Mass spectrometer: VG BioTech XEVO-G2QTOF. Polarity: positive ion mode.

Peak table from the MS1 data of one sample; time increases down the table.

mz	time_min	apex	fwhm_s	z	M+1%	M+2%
139.076	4.78	1.7e2	16	-	-	-
806.328	4.82	8.1e2	7	-	-	-
805.314	4.82	6.3e2	7	-	-	-
158.965	4.82	4.5e2	8	-	-	-
253.195	4.82	3.5e2	8	-	-	-
195.066	4.82	2.3e2	10	-	-	-
128.950	4.82	1.9e2	32	-	-	-
237.188	4.82	1.7e2	7	-	-	-
621.364	4.84	2.5e2	10	-	-	-
739.349	4.85	7.0e2	7	-	-	-
457.291	4.85	6.1e2	8	-	-	-
721.343	4.85	5.6e2	10	-	-	-
603.353	4.85	5.4e2	8	-	-	-
203.182	4.85	3.9e2	11	-	-	-
158.005	4.85	1.8e2	12	-	-	-
255.208	4.85	1.8e2	10	-	-	-
501.233	4.85	1.4e2	7	-	-	-
235.170	4.88	7.5e2	10	-	-	-
590.254	4.88	3.6e2	10	-	-	-
441.213	4.88	3.5e2	6	-	-	-
135.078	4.88	3.2e2	8	-	-	-
451.238	4.90	4.0e2	9	-	-	-
469.261	4.90	3.6e2	15	-	-	-
173.131	4.90	1.7e2	23	-	-	-
565.214	4.94	7.3e2	8	1	43	-
442.310	4.94	4.8e2	11	-	-	-
449.225	4.94	4.8e2	15	-	-	-
467.242	4.94	4.0e2	16	-	-	-
145.050	4.94	3.6e2	13	-	-	-
485.252	4.94	3.0e2	22	-	-	-
109.028	4.94	2.6e2	18	-	-	-
233.154	4.94	1.9e2	18	-	-	-
818.307	4.94	1.7e2	8	-	-	-
431.206	4.94	1.4e2	12	-	-	-
781.372	4.95	8.3e2	3	-	-	-
449.214	4.95	4.9e2	6	-	-	-
283.170	4.95	2.3e2	12	-	-	-
239.180	4.95	1.9e2	16	-	-	-
637.308	4.96	6.0e2	6	-	-	-
635.303	4.96	5.3e2	6	-	-	-
576.305	4.96	5.0e2	10	-	-	-
552.233	4.96	4.3e2	13	1	58	-
792.322	4.96	3.7e2	4	-	-	-
769.325	4.96	3.5e2	4	-	-	-
187.059	4.96	3.4e2	8	-	-	-
469.243	4.96	2.5e2	16	-	-	-
738.313	4.96	1.7e2	13	-	-	-
143.108	4.96	1.5e2	13	-	-	-
433.230	4.96	1.4e2	11	-	-	-
553.244	4.99	7.8e2	10	-	-	-
424.298	4.99	5.6e2	9	-	-	-
378.666	4.99	5.5e2	11	-	-	-
437.268	4.99	4.6e2	10	-	-	-
792.336	4.99	4.5e2	9	-	-	-
127.039	4.99	4.5e2	34	-	-	-
309.220	4.99	4.3e2	14	-	-	-
170.085	4.99	3.9e2	9	-	-	-
645.362	4.99	3.8e2	11	-	-	-
433.243	4.99	2.6e2	15	-	-	-
406.276	4.99	2.5e2	13	-	-	-
555.246	4.99	1.7e2	9	-	-	-
588.276	4.99	1.6e2	11	-	-	-
125.096	5.01	7.6e2	7	-	-	-
442.301	5.01	5.6e2	18	-	-	-
551.250	5.01	4.3e2	13	-	-	-
609.272	5.01	3.9e2	4	-	-	-
419.261	5.01	2.5e2	10	-	-	-
665.406	5.01	2.0e2	12	-	-	-
707.365	5.03	4.4e2	5	-	-	-
466.676	5.03	2.3e2	8	-	-	-
85.028	5.03	1.9e2	24	-	-	-
123.117	5.03	1.5e2	10	-	-	-
794.350	5.08	6.8e2	10	-	-	-
381.136	5.08	5.2e2	7	-	-	-
435.257	5.08	4.3e2	11	-	-	-
814.297	5.08	3.2e2	10	-	-	-
435.242	5.08	3.2e2	9	-	-	-
422.194	5.08	2.6e2	8	-	-	-
177.055	5.10	6.5e2	7	-	-	-
195.138	5.10	4.7e2	7	-	-	-
721.344	5.10	4.5e2	3	-	-	-
231.053	5.10	3.7e2	10	-	-	-
169.978	5.10	2.2e2	12	-	-	-
339.110	5.10	1.8e2	12	-	-	-
215.181	5.10	1.5e2	9	-	-	-
1052.319	5.12	5.0e2	5	2	192	-
191.142	5.12	3.0e2	3	-	-	-
1104.592	5.12	2.7e2	17	-	-	-
740.337	5.12	2.4e2	11	-	-	-
199.986	5.12	1.4e2	10	-	-	-
844.308	5.13	7.6e2	4	-	-	-
541.200	5.13	4.6e2	3	-	-	-
217.157	5.13	2.7e2	10	-	-	-
130.967	5.13	1.7e2	14	-	-	-
203.176	5.14	6.5e2	22	-	-	-
111.020	5.14	5.1e2	34	-	-	-
576.297	5.14	4.5e2	18	-	-	-
698.417	5.14	3.8e2	3	-	-	-
719.340	5.14	3.1e2	9	-	-	-
689.353	5.14	2.6e2	7	-	-	-
112.018	5.14	2.5e2	26	-	-	-
455.278	5.14	2.3e2	15	-	-	-
844.276	5.14	2.3e2	7	-	-	-
550.226	5.14	1.8e2	22	-	-	-
873.318	5.14	1.4e2	7	-	-	-
255.211	5.15	8.0e2	8	-	-	-
405.277	5.15	6.6e2	13	1	25	-
424.304	5.15	4.7e2	2	-	-	-
765.372	5.15	3.5e2	3	-	-	-
483.226	5.15	2.7e2	7	-	-	-
253.191	5.15	2.7e2	5	-	-	-
469.230	5.15	2.5e2	2	-	-	-
199.146	5.15	1.3e2	16	-	-	-
1020.789	5.16	6.0e2	7	-	-	-
421.276	5.16	5.9e2	5	-	-	-
1020.051	5.16	4.8e2	7	-	-	-
453.259	5.16	4.1e2	26	-	-	-
273.222	5.16	3.8e2	5	-	-	-
698.396	5.16	3.8e2	3	-	-	-
405.267	5.16	3.6e2	5	-	-	-
135.081	5.16	2.8e2	16	-	-	-
237.185	5.16	2.4e2	5	-	-	-
455.263	5.16	1.5e2	16	-	-	-
643.261	5.17	2.4e2	7	-	-	-
705.328	5.17	2.4e2	14	-	-	-
548.305	5.21	2.7e2	13	-	-	-
607.275	5.21	2.0e2	8	-	-	-
225.147	5.21	1.4e2	11	-	-	-
884.080	5.23	8.4e2	4	-	-	-
883.677	5.23	7.4e2	4	-	-	-
305.248	5.23	5.6e2	8	-	-	-
586.247	5.23	3.3e2	4	-	-	-
531.208	5.23	2.7e2	11	-	-	-
135.115	5.23	2.2e2	24	-	-	-
606.279	5.25	3.3e2	14	-	-	-
568.229	5.28	7.6e2	7	-	-	-
135.119	5.28	4.7e2	11	-	-	-
470.255	5.28	4.6e2	19	-	-	-
235.169	5.28	4.4e2	24	-	-	-
488.269	5.28	3.6e2	11	-	-	-
483.209	5.28	3.1e2	17	-	-	-
569.222	5.28	2.1e2	12	-	-	-
155.105	5.28	1.8e2	17	-	-	-
1089.510	5.33	5.8e2	7	1	51	-
344.147	5.33	5.6e2	22	-	-	-
185.079	5.35	7.0e2	7	-	-	-
551.232	5.35	6.5e2	16	-	-	-
187.095	5.35	5.5e2	10	-	-	-
301.218	5.35	3.2e2	24	-	-	-
167.071	5.35	3.1e2	16	-	-	-
569.244	5.37	5.0e2	12	-	-	-
1147.421	5.40	8.3e2	15	1	49	-
551.219	5.40	5.9e2	12	-	-	-
1129.415	5.40	5.7e2	6	-	-	-
1069.450	5.40	4.8e2	15	-	-	-
550.203	5.40	4.4e2	6	-	-	-
413.211	5.40	4.0e2	17	-	-	-
95.084	5.40	1.9e2	11	-	-	-
1071.496	5.42	7.6e2	9	-	-	-
435.251	5.42	7.2e2	16	-	-	-
1089.484	5.42	4.6e2	17	-	-	-
1167.458	5.42	4.3e2	16	-	-	-
549.186	5.42	4.2e2	10	-	-	-
465.226	5.42	2.6e2	16	-	-	-
1042.515	5.42	1.7e2	13	-	-	-
431.229	5.47	7.9e2	15	-	-	-
501.314	5.47	6.1e2	12	-	-	-
1041.563	5.47	5.5e2	11	-	-	-
281.152	5.47	5.4e2	12	-	-	-
450.241	5.47	5.1e2	17	-	-	-
151.076	5.47	4.9e2	9	-	-	-
1168.427	5.47	4.8e2	8	-	-	-
987.507	5.47	4.4e2	15	-	-	-
125.060	5.47	4.4e2	12	-	-	-
1169.457	5.47	4.3e2	8	-	-	-
1068.486	5.47	4.2e2	18	-	-	-
459.313	5.47	4.0e2	9	-	-	-
1162.480	5.47	3.8e2	13	-	-	-
453.255	5.47	3.5e2	19	-	-	-
1072.483	5.47	3.3e2	15	-	-	-
267.172	5.47	1.9e2	10	-	-	-
1192.431	5.50	6.8e2	13	-	-	-
1462.089	5.50	6.7e2	11	-	-	-
1493.054	5.50	6.2e2	9	2	106	-
1183.942	5.50	5.6e2	11	1	43	-
1453.079	5.50	5.1e2	12	-	-	-
1462.594	5.50	4.9e2	10	-	-	-
407.286	5.50	3.8e2	19	-	-	-
399.134	5.50	3.3e2	11	-	-	-
1452.596	5.50	3.2e2	8	-	-	-
751.305	5.50	3.0e2	7	-	-	-
1444.080	5.50	2.7e2	11	2	103	-
145.099	5.50	2.7e2	20	-	-	-
153.091	5.50	2.0e2	9	-	-	-
892.323	5.50	1.8e2	8	-	-	-
535.222	5.50	1.4e2	14	-	-	-
421.275	5.53	6.9e2	13	1	34	-
583.165	5.53	3.6e2	17	-	-	-
1144.468	5.53	3.4e2	11	-	-	-
407.303	5.53	2.9e2	12	-	-	-
